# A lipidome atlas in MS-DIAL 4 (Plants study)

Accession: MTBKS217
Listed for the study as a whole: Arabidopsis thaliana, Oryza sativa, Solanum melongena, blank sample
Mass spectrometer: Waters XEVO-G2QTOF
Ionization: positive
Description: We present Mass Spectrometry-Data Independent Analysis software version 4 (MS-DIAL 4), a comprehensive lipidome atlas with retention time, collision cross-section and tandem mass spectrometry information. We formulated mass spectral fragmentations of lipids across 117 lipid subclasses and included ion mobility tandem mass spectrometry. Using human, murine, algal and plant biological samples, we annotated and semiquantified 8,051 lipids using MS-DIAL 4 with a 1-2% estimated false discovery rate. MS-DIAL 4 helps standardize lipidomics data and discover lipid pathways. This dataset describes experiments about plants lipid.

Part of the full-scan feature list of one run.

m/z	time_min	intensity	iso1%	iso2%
255.160	0.48	2.1e3	-	-
223.097	0.48	1.5e3	-	-
293.177	0.48	3.2e2	-	-
234.050	0.49	1.4e3	-	-
178.033	0.49	7.5e2	-	-
200.135	0.49	6.0e2	-	-
129.100	0.49	4.0e2	-	-
234.006	0.49	3.6e2	-	-
201.144	0.49	3.4e2	-	-
283.177	0.49	3.1e2	-	-
272.185	0.50	5.1e2	-	-
115.113	0.50	4.1e2	-	-
234.066	0.50	1.0e3	-	-
187.126	0.50	7.5e2	-	-
182.985	0.51	1.1e3	-	-
141.958	0.51	4.2e2	-	-
273.186	0.51	3.3e2	-	-
185.118	0.53	3.7e2	-	-
149.928	0.54	9.6e2	-	-
275.204	0.54	6.2e2	-	-
215.166	0.54	4.8e2	-	-
204.139	0.56	1.2e3	-	-
160.081	0.56	3.7e2	-	-
392.294	0.56	3.3e2	-	-
158.157	0.56	2.7e2	-	-
258.119	0.56	3.4e2	-	-
303.055	0.56	2.9e2	-	-
248.108	0.57	8.8e2	-	-
249.208	0.57	7.9e2	-	-
257.184	0.57	4.9e2	-	-
198.004	0.57	4.9e2	-	-
198.184	0.57	4.6e2	-	-
147.926	0.57	3.1e2	-	-
257.191	0.57	7.5e2	-	-
265.177	0.57	4.5e2	-	-
199.171	0.57	4.0e2	-	-
215.145	0.57	3.7e2	-	-
327.007	0.57	3.6e2	-	-
242.284	0.58	1.9e3	-	-
156.110	0.58	3.8e2	-	-
198.181	0.59	5.6e2	-	-
329.005	0.59	4.5e2	-	-
113.071	0.59	2.8e2	-	-
269.200	0.60	1.7e3	-	-
391.289	0.60	6.8e2	-	-
317.211	0.60	4.0e2	-	-
118.085	0.60	3.4e2	-	-
198.188	0.60	5.9e2	-	-
125.097	0.60	3.0e2	-	-
237.185	0.60	2.8e2	-	-
144.984	0.61	5.8e2	-	-
197.001	0.61	2.0e3	-	-
268.196	0.61	7.3e2	-	-
157.131	0.62	3.2e2	-	-
171.151	0.62	9.8e2	-	-
125.071	0.62	3.0e2	-	-
297.136	0.62	6.9e2	-	-
199.163	0.62	5.0e2	-	-
392.286	0.62	4.6e2	-	-
275.201	0.62	4.4e2	-	-
270.202	0.62	3.6e2	-	-
118.089	0.63	6.6e2	-	-
234.053	0.63	4.2e2	-	-
209.153	0.63	3.2e2	-	-
242.281	0.65	1.3e3	-	-
199.167	0.65	5.5e2	-	-
420.325	0.65	3.2e2	-	-
446.255	0.65	3.0e2	-	-
473.267	0.66	1.6e3	46	-
181.122	0.67	5.2e2	-	-
460.272	0.67	4.4e2	-	-
213.148	0.68	2.1e3	-	-
226.197	0.68	8.1e2	-	-
195.124	0.68	3.5e2	-	-
433.239	0.69	1.9e3	24	-
155.975	0.69	9.8e2	-	-
258.113	0.69	2.8e2	-	-
474.267	0.70	7.2e2	-	-
228.196	0.70	3.3e2	-	-
433.244	0.71	1.7e3	-	-
281.136	0.71	6.2e2	-	-
199.172	0.71	3.2e2	-	-
172.961	0.72	3.4e2	-	-
391.282	0.73	9.0e2	-	-
181.123	0.73	7.3e2	-	-
119.087	0.73	6.0e2	-	-
343.227	0.73	4.3e2	-	-
227.205	0.73	2.7e2	-	-
216.032	0.74	2.7e2	-	-
227.063	0.75	1.3e3	-	-
474.289	0.75	4.5e2	-	-
202.122	0.76	8.8e2	-	-
451.371	0.77	4.3e2	-	-
267.185	0.78	2.4e3	-	-
218.154	0.78	1.1e3	-	-
215.022	0.78	6.6e2	-	-
268.189	0.78	1.6e3	-	-
241.209	0.78	3.2e2	-	-
433.334	0.78	1.2e3	-	-
237.116	0.78	3.1e2	-	-
258.119	0.79	3.3e2	-	-
228.195	0.80	4.9e2	-	-
434.334	0.80	3.2e2	-	-
277.182	0.80	3.1e2	-	-
288.287	0.80	2.7e2	-	-
234.051	0.80	4.8e2	-	-
171.149	0.81	1.1e3	-	-
182.984	0.81	1.0e3	-	-
391.290	0.81	5.7e2	-	-
181.118	0.81	3.9e2	-	-
434.338	0.81	3.7e2	-	-
156.113	0.81	3.2e2	-	-
155.974	0.82	7.6e2	-	-
416.221	0.82	6.3e2	-	-
146.980	0.82	3.3e2	-	-
118.090	0.82	2.8e2	-	-
433.334	0.83	1.4e3	-	-
455.315	0.83	6.3e2	-	-
415.318	0.83	9.2e2	-	-
111.089	0.83	3.1e2	-	-
451.352	0.83	2.9e2	-	-
267.190	0.84	1.1e3	-	-
391.285	0.84	7.2e2	-	-
198.001	0.84	3.1e2	-	-
201.007	0.84	2.7e2	-	-
415.218	0.84	5.6e2	-	-
415.324	0.85	8.8e2	31	-
216.034	0.85	5.2e2	-	-
343.223	0.85	3.3e2	-	-
433.327	0.85	2.0e3	20	-
227.066	0.85	6.4e2	-	-
149.026	0.85	3.8e2	-	-
139.045	0.85	2.9e2	-	-
190.958	0.85	1.2e3	-	-
416.320	0.85	3.8e2	-	-
451.368	0.86	5.1e2	-	-
188.959	0.86	1.1e3	-	-
135.100	0.86	2.7e2	-	-
461.359	0.87	3.5e2	-	-
351.248	0.87	3.0e2	-	-
144.981	0.87	3.3e2	-	-
113.070	0.87	3.1e2	-	-
275.203	0.88	8.0e2	-	-
233.112	0.88	5.8e2	-	-
199.170	0.88	4.9e2	-	-
215.023	0.89	5.0e2	-	-
191.176	0.89	4.3e2	-	-
111.092	0.89	3.7e2	-	-
182.124	0.89	3.0e2	-	-
462.367	0.89	2.9e2	-	-
263.148	0.89	2.7e2	-	-
129.101	0.91	6.0e2	-	-
153.128	0.91	5.7e2	-	-
461.366	0.91	3.7e2	-	-
233.108	0.92	7.1e2	-	-
135.117	0.92	6.9e2	-	-
191.180	0.92	4.7e2	-	-
235.098	0.92	9.8e2	-	-
599.409	0.92	6.5e2	-	-
249.184	0.92	5.8e2	-	-
216.031	0.92	4.0e2	-	-
209.192	0.93	6.5e2	-	-
144.985	0.93	3.8e2	-	-
448.334	0.93	2.8e2	-	-
181.123	0.94	2.0e3	-	-
228.194	0.94	7.6e2	-	-
278.118	0.94	5.4e2	-	-
431.316	0.94	3.8e2	-	-
229.174	0.95	3.6e2	-	-
279.121	0.95	3.0e2	-	-
171.103	0.95	3.0e2	-	-
151.099	0.96	2.8e2	-	-
227.199	0.97	3.0e2	-	-
139.044	0.97	4.0e2	-	-
327.079	0.98	1.6e3	-	-
228.199	0.98	4.4e2	-	-
215.028	0.98	4.0e2	-	-
144.982	0.98	5.3e2	-	-
391.275	0.98	3.0e2	-	-
171.150	0.99	1.2e3	-	-
163.140	0.99	2.8e2	-	-
155.973	1.00	6.9e2	-	-
234.059	1.00	5.1e2	-	-
294.204	1.00	7.5e2	-	-
149.024	1.00	3.2e2	-	-
188.959	1.01	1.6e3	-	-
599.396	1.01	5.8e2	-	-
505.318	1.01	5.2e2	-	-
469.277	1.01	4.3e2	-	-
278.116	1.01	3.1e2	-	-
227.200	1.02	6.7e2	-	-
199.172	1.02	6.3e2	-	-
509.273	1.02	9.1e2	-	-
347.239	1.02	3.7e2	-	-
391.282	1.03	6.8e2	-	-
279.161	1.03	6.8e2	-	-
171.159	1.03	3.7e2	-	-
141.961	1.03	3.4e2	-	-
493.293	1.03	3.2e2	-	-
469.284	1.04	4.4e2	-	-
